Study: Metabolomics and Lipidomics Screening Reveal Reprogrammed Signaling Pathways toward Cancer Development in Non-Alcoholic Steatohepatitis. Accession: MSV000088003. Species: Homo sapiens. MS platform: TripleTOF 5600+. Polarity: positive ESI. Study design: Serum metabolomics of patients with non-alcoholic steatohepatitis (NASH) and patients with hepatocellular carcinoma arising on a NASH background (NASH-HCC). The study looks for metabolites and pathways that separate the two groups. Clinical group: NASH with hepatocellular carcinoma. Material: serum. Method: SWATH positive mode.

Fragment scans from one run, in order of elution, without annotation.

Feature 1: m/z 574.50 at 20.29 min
133.086 325
279.235 440
403.146 526
517.387 343
519.403 339
521.425 541
550.630 999
551.379 374
551.633 480
553.404 374
556.441 538
557.370 387
557.452 464
559.382 434
559.475 868
561.411 542
561.489 355
562.330 379
563.328 519
569.433 335
570.441 382
571.339 581

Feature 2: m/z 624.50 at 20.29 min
355.074 529
356.071 253
540.449 227
600.466 286
601.467 316
603.422 241
604.445 260
605.438 249
609.460 526
610.190 862
611.187 568
612.182 485
613.201 308
614.482 345
615.449 999
616.443 302
617.461 663
618.460 293
619.489 725
620.483 347
621.407 715
622.391 239

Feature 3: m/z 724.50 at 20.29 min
184.072 832
307.262 138
628.496 193
629.492 86
649.423 70
685.525 82
702.540 234
703.574 999
704.411 90
704.570 495
705.440 77
705.579 132
708.484 96
709.440 269
710.457 126
711.483 132
714.427 78
715.470 152
716.551 70
717.578 84
718.576 74
722.527 67

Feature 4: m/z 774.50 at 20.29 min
133.085 174
184.073 999
307.262 402
672.524 193
752.503 229
753.478 672
754.481 518
755.496 278
756.552 697
757.555 385
758.217 299
758.548 382
759.222 201
759.496 784
760.001 396
760.528 583
761.573 287
765.500 185
767.493 687
768.490 400
769.973 190
770.962 174

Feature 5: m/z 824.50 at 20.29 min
133.087 210
184.075 403
307.264 628
795.514 227
802.487 281
803.529 784
804.024 660
804.546 840
805.517 247
806.573 999
807.564 271
810.543 229
811.520 314
812.512 253
813.547 253
813.992 338
814.553 331
816.566 224
817.033 297
817.534 212
818.509 315
819.515 309

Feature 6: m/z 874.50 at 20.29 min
307.264 262
603.532 286
853.632 561
854.555 339
855.555 521
856.540 330
857.566 554
858.018 297
858.520 331
859.041 309
859.532 374
860.549 480
861.507 374
866.537 429
867.464 354
868.504 333
868.597 320
869.565 999
870.075 741
870.574 622
871.072 248
871.549 462

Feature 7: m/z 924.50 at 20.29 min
627.533 753
796.316 430
810.298 489
901.561 999
902.061 440
902.527 441
903.047 519
905.457 442
906.251 443
906.657 692
912.503 654
913.519 831
914.096 500
914.596 426
915.104 731
916.323 540
918.426 426
918.548 423
921.450 484
922.012 660
922.489 524
922.929 659

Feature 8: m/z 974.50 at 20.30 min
503.316 393
525.291 452
528.307 455
545.306 428
951.517 403
953.595 518
956.561 679
958.153 999
958.636 450
959.612 453
960.174 567
960.588 585
962.566 700
963.558 499
964.497 406
964.545 433
965.575 750
966.620 862
967.610 659
968.736 407
970.074 548
972.633 408

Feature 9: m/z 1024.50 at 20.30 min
543.300 474
545.322 513
548.376 436
1001.593 458
1001.674 832
1002.593 429
1003.636 669
1004.659 537
1009.673 535
1010.732 482
1011.819 643
1012.723 460
1012.818 697
1013.551 699
1013.714 536
1015.507 458
1015.596 461
1015.668 483
1018.564 999
1021.542 539
1022.358 431
1022.723 841

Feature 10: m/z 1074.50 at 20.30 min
569.331 377
695.493 365
711.461 422
1051.406 577
1053.555 449
1053.667 513
1054.755 999
1055.640 450
1056.625 939
1058.585 515
1059.470 386
1060.607 647
1062.659 454
1063.589 488
1064.719 651
1065.598 357
1067.703 519
1068.650 778
1069.583 390
1069.784 391
1070.725 518
1072.663 841

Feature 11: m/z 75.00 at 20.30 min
50.014 27
51.023 27
53.002 133
53.038 67
55.054 24
56.049 29
58.030 32
58.062 31
59.049 999
60.047 63
61.030 52
65.041 34
68.049 21
69.044 125
70.063 43
72.080 65
73.064 27

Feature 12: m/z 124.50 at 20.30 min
55.054 79
58.066 493
59.049 481
59.073 160
65.040 369
72.083 149
73.065 231
77.039 116
79.054 70
80.051 77
83.065 68
91.057 165
93.061 72
106.068 70
108.079 93
114.069 76
114.094 84
115.059 70
118.087 999
121.030 239
121.095 70
122.098 200

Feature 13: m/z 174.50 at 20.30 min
73.066 114
91.054 117
102.091 170
105.068 162
115.052 109
121.028 109
128.062 118
130.066 96
131.065 93
133.063 136
135.043 167
143.072 101
149.023 398
149.121 110
158.096 118
158.155 999
159.086 101
162.115 140
163.043 130
170.101 128
171.147 96
172.104 96

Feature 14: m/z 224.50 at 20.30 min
57.070 187
69.069 115
73.063 125
77.038 138
81.069 114
119.084 181
121.026 121
121.100 151
133.099 138
145.095 150
149.021 789
159.062 183
161.094 117
173.080 117
177.126 115
204.161 113
205.158 999
206.162 184
217.107 252
219.171 216
220.182 269
222.118 163

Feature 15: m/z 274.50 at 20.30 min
57.070 34
121.028 36
135.114 21
149.023 999
149.131 21
150.026 145
201.046 27
205.086 56
219.210 27
256.297 52
263.237 29
269.248 27
270.279 120
271.281 28

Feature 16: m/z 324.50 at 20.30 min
81.067 256
95.085 260
106.084 502
133.093 314
147.080 592
151.101 296
245.229 274
263.236 341
269.248 403
281.247 999
283.266 464
291.262 305
299.255 417
301.141 281
304.302 794
307.253 269
309.239 556
312.342 254
313.236 263
317.116 663
319.298 595
321.243 797

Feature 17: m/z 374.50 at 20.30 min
112.896 211
129.057 230
133.093 188
149.024 999
163.077 182
177.111 171
195.121 454
241.186 201
331.269 264
333.284 562
349.266 216
355.073 349
355.277 373
356.285 193
357.286 225
360.363 270
361.221 208
363.315 423
366.301 519
367.302 221
371.105 192
371.316 300

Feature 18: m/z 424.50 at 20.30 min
133.089 388
239.149 999
315.262 344
331.265 489
357.275 591
358.280 320
375.293 729
376.292 301
385.310 346
391.325 502
393.300 307
399.305 276
401.275 356
403.323 333
405.342 312
407.337 466
409.323 418
411.324 393
413.342 615
414.341 461
415.275 420
421.335 624

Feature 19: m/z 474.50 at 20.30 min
279.229 282
283.174 456
341.017 262
389.338 268
403.335 267
405.336 272
411.323 441
413.337 306
429.334 618
431.349 552
433.333 347
445.331 268
447.345 999
448.348 390
449.359 444
451.346 288
461.327 435
463.338 572
465.356 892
466.350 406
467.363 412
468.387 577

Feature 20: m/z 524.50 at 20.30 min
184.073 233
223.170 225
281.052 406
473.361 410
475.383 248
491.369 221
501.297 340
503.313 999
504.318 430
505.328 645
506.336 227
507.360 575
508.377 528
509.385 346
510.395 775
511.390 316
512.411 397
513.356 318
515.367 214
519.312 241
521.327 254
521.417 334

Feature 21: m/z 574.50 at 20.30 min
279.232 521
403.148 486
517.385 381
521.423 431
550.630 999
551.372 487
551.631 588
554.422 300
556.444 680
557.383 539
557.453 326
559.407 286
559.472 791
560.470 326
561.414 739
561.476 412
562.333 313
563.339 477
565.355 387
567.317 374
570.456 485
571.338 575

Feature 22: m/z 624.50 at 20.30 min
177.112 228
355.068 511
356.072 241
591.465 235
600.466 441
603.399 238
605.443 266
607.368 226
609.469 446
610.185 999
611.184 704
611.458 229
612.185 523
613.206 398
614.484 462
615.436 735
616.447 319
617.458 400
619.481 883
620.495 355
621.403 393
622.421 244

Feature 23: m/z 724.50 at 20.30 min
184.073 792
307.263 125
628.497 140
682.471 68
701.555 90
702.536 234
703.579 999
704.577 535
705.569 180
708.471 86
709.445 318
710.454 164
711.474 226
712.481 90
713.474 67
714.528 144
715.481 95
715.978 93
716.500 107
716.574 68
721.455 69
722.530 160

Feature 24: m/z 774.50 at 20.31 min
184.075 871
307.265 436
672.522 363
751.490 372
753.485 483
755.523 347
756.476 236
756.557 678
757.569 484
758.216 352
758.565 600
759.207 225
759.499 999
760.003 419
760.541 634
761.565 248
762.537 225
767.510 575
768.494 623
770.475 261
772.573 333
773.000 299

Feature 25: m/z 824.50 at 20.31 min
184.073 407
307.262 629
795.018 213
795.521 307
801.480 293
802.549 309
803.525 999
804.039 519
804.531 639
806.566 617
807.580 390
808.570 299
810.553 315
811.527 391
812.514 306
814.006 260
814.514 277
815.009 260
817.529 216
818.505 526
819.515 317
821.579 216

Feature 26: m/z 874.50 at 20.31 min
577.527 416
603.531 425
627.527 259
711.482 348
854.615 259
855.542 675
856.551 483
857.543 539
858.039 348
858.491 303
859.011 348
859.537 415
861.537 417
864.831 269
865.552 282
867.577 270
869.474 373
869.566 676
870.058 816
870.571 999
871.055 419
871.541 307

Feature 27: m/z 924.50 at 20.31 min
627.536 559
750.336 442
900.533 405
901.547 646
902.570 606
903.044 629
903.533 426
904.605 569
905.047 565
906.470 446
906.667 999
908.262 485
911.476 648
912.913 449
913.513 752
913.586 489
914.015 772
915.092 653
915.566 694
917.578 572
921.996 779
922.659 554

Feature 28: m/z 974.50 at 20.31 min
487.329 356
503.307 536
529.334 724
900.173 346
902.213 367
951.515 379
952.568 989
954.622 474
957.539 521
957.762 378
958.629 378
959.641 426
960.425 358
961.571 667
965.589 474
966.527 428
966.710 999
968.065 431
968.561 475
968.645 382
970.130 597
972.556 476

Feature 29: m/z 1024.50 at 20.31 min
523.344 422
532.373 381
547.329 524
548.349 455
572.337 463
1004.331 429
1006.951 614
1007.639 773
1009.646 465
1010.663 462
1010.727 678
1012.616 434
1012.678 994
1013.752 466
1015.480 558
1016.562 496
1017.532 802
1019.429 840
1019.686 435
1020.635 999
1021.618 561
1022.949 374

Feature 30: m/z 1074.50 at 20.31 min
548.344 604
741.561 639
1051.498 532
1052.923 460
1056.780 534
1057.621 766
1061.594 998
1061.822 462
1062.434 578
1062.618 770
1063.760 961
1064.562 689
1065.680 999
1065.788 693
1066.032 460
1066.721 807
1068.648 771
1069.567 460
1069.694 460
1069.992 464
1070.641 850
1071.508 461
